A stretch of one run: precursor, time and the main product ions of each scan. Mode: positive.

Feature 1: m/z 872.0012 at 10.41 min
strong (>30%): 575.5012 573.4902 184.0742 600.5089 574.4967 599.4985
medium (5-30%): 854.7422 576.5119 574.4752 601.5103 598.4875 601.5397 572.4946 854.7078 576.4863 572.4673 855.7465 602.5193 263.2357 604.5102 597.4811
weak (<5%): 245.2296 571.4747 853.7926 337.2741

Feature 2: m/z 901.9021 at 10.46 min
strong (>30%): 602.5176 601.5139 604.5323 884.7727 603.5306
medium (5-30%): 866.7643 600.5055 898.9124 339.2887 263.2367 265.2523
weak (<5%): 599.5010

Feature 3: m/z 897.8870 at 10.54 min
strong (>30%): 600.5059 880.7458 599.5026
medium (5-30%): 602.5243 598.4901 601.5193 597.4875 576.5205

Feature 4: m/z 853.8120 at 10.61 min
strong (>30%): 579.5255 580.5272 578.5201 553.5067 554.5125
medium (5-30%): 552.5059 577.5202 551.4993

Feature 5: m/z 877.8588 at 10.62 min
strong (>30%): 578.5182 604.5345 577.5150 603.5312
medium (5-30%): 576.5059 860.7767 580.5339 575.5026 606.5495 579.5323 874.9890 265.2532
weak (<5%): 605.5507

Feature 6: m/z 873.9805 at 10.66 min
strong (>30%): 576.5016 575.5011 184.0732 600.5079 856.7471 574.4899 602.5212 601.5179
medium (5-30%): 577.5189 573.4848 599.5077 185.0773 578.5271 603.5336

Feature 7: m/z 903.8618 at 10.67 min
strong (>30%): 604.5333 603.5299 602.5200 606.5488 886.7914 601.5171 605.5519
medium (5-30%): 265.2526 900.9211 606.1464 339.2895
weak (<5%): 630.5526 868.7811

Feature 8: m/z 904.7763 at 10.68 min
strong (>30%): 604.5355 605.5388 603.5303
medium (5-30%): 602.5223 606.5546 607.5558 887.7966 601.5191
weak (<5%): 901.9164

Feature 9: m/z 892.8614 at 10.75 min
strong (>30%): 593.5400 592.5370 605.5405 604.5369 591.5305
medium (5-30%): 603.5325 619.5565 579.5245 618.5518 578.5219 590.5221 607.5562 577.5135 606.5519 875.7935 595.5529
weak (<5%): 594.5504

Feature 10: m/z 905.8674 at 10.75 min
strong (>30%): 605.5394 606.5436 604.5356 603.5287
medium (5-30%): 607.5558 888.7990 608.5593 602.5227

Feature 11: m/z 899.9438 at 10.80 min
strong (>30%): 602.5194 600.5045 601.5165 882.7577 599.4999
medium (5-30%): 603.5358 604.5422

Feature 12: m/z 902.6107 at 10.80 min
strong (>30%): 603.5285 601.5148 605.5423
medium (5-30%): 885.7863 602.5211 604.5616 605.1418 265.2528 339.2889
weak (<5%): 899.9151 629.5468

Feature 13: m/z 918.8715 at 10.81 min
strong (>30%): 619.5555 618.5510 605.5392 604.5340 603.5270 617.5455
medium (5-30%): 621.5686 620.5665 602.5184 901.8096 601.5171 59.0630 616.5381

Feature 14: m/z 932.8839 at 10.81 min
strong (>30%): 633.5704 632.5673 604.5358 605.5401
medium (5-30%): 631.5649 603.5319 915.8280

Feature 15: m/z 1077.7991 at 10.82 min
strong (>30%): 883.7662 1077.7985 195.0359
weak (<5%): 217.0176

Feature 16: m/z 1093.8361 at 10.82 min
strong (>30%): 1093.8347 195.0359
medium (5-30%): 905.7983 1028.8501 237.0829 1058.8903 883.7700 899.7294 116.9691 1059.7644
weak (<5%): 899.7629 605.5564 880.8041

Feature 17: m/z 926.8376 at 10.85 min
strong (>30%): 627.5344 629.5493 909.7888 601.5186 603.5330
medium (5-30%): 605.5469 599.5042 631.5736 577.5153 287.2442 625.5113 923.8186 625.5350
weak (<5%): 289.2607 339.2878 653.5601

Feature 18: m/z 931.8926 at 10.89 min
strong (>30%): 632.5666 604.5363 631.5643 603.5330
medium (5-30%): 630.5536 634.5853 914.8229 629.5502 606.5523 602.5222 633.5859 605.5489 601.5179
weak (<5%): 928.8602

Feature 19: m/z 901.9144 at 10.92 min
strong (>30%): 602.5220 604.5378 601.5186 603.5354
medium (5-30%): 884.7783 600.5074

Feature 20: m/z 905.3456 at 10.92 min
strong (>30%): 605.5458 603.5314 606.5518 604.5375
medium (5-30%): 607.5640 631.5649
weak (<5%): 577.5189 265.2531

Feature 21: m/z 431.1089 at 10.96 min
strong (>30%): 237.0836 195.0361
medium (5-30%): 116.9682 431.1124

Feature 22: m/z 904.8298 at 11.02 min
strong (>30%): 605.5447 603.5307 904.8247 604.5381
medium (5-30%): 607.5566 887.8022 631.5644 577.5184 606.5756 607.1605 265.2528 602.5212 901.9262

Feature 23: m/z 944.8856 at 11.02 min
strong (>30%): 645.5826 647.5979 601.5178 617.5488 631.5649
medium (5-30%): 603.5329 59.0629 927.8345 629.5517 619.5670 643.5664
weak (<5%): 575.5032

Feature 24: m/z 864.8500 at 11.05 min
strong (>30%): 565.5328 591.5378 577.5172 564.5413
medium (5-30%): 563.5311 590.5563 567.5592 847.7945 566.5558 605.5429 579.5247 589.5544 604.5395
weak (<5%): 593.5770 578.5201

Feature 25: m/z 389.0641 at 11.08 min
strong (>30%): 195.0366
medium (5-30%): 116.9684 371.0558 389.0643
weak (<5%): 134.9791

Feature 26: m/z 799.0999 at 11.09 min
strong (>30%): 411.0462 217.0183 605.0768
medium (5-30%): 799.1044
weak (<5%): 587.0629

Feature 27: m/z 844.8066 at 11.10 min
strong (>30%): 844.8036 547.5441 184.0736 573.5577 573.4918
medium (5-30%): 547.4753 545.5311 827.7869 549.5624 659.5994 571.5436 599.5035 559.5443 827.7206 545.4615 601.5186
weak (<5%): 575.4985 571.4702

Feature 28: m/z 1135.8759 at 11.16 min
strong (>30%): 195.0358 1135.8693
medium (5-30%): 116.9678

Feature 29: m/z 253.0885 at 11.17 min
strong (>30%): 195.0364 116.9685 59.0631
medium (5-30%): 253.0902 134.9788

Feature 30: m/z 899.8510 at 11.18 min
strong (>30%): 602.5219 600.5076 601.5186 882.7617 599.5039
medium (5-30%): 604.5391

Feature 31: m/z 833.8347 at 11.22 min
strong (>30%): 536.5483 560.5482 535.5448
medium (5-30%): 559.5467 534.5318 562.5620 533.5281 561.5583 816.7893

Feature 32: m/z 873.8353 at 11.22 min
strong (>30%): 576.5073 602.5247 574.4924 575.5041 600.5084 856.7475 184.0737
medium (5-30%): 573.4880 601.5186 599.5038 591.5706 578.5228 185.0771
weak (<5%): 838.7392

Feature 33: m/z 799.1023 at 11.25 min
strong (>30%): 411.0475 217.0186
medium (5-30%): 605.0770 799.1069
weak (<5%): 587.0648

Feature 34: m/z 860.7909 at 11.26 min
strong (>30%): 563.5659 561.5498 562.5629 603.5334 560.5473 843.8079 675.6263
medium (5-30%): 575.5030 561.4890 563.5047 587.5023 589.5209 601.5132 559.5410 587.5638 577.5164
weak (<5%): 184.0755 573.4889

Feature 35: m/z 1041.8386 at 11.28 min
strong (>30%): 1041.8417 195.0361 619.6089
medium (5-30%): 617.5825 981.7519 982.7378 847.6859 601.5170 643.6155 877.7149 643.5749
weak (<5%): 617.6122 916.7864 895.7008 879.7558 877.7811 100.1128 883.7906 603.5298 575.5192

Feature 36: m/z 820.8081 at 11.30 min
strong (>30%): 820.8058 547.5448 549.5606 549.4871 521.5281 575.5034
medium (5-30%): 523.4700 547.4730 521.4556 575.5759 535.5452 561.5627
weak (<5%): 577.5178 762.5882 803.7800

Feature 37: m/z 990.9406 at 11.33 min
strong (>30%): 990.9317
medium (5-30%): 908.7792 905.7578
weak (<5%): 100.1126 690.6432 689.6407 797.0586 603.0270 691.6404 688.6316 605.5405 604.5338 606.5369 608.5633 692.6609 972.9804 797.0369 633.5949 987.7877

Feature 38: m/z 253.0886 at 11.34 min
strong (>30%): 195.0367 116.9684 59.0631
medium (5-30%): 253.0887 134.9782

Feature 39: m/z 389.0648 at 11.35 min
strong (>30%): 195.0363
medium (5-30%): 116.9679 371.0552 389.0652
weak (<5%): 134.9782

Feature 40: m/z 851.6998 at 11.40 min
strong (>30%): 578.5224 577.5189 552.5063
medium (5-30%): 551.5028

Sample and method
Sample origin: Mus musculus
Sample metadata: strain: BTBR; genotype: wild type; treatment: high-fat diet (54% kcal lard); method: QTOF positive mode; material: sciatic nerve; time: 36 weeks of age
Dataset: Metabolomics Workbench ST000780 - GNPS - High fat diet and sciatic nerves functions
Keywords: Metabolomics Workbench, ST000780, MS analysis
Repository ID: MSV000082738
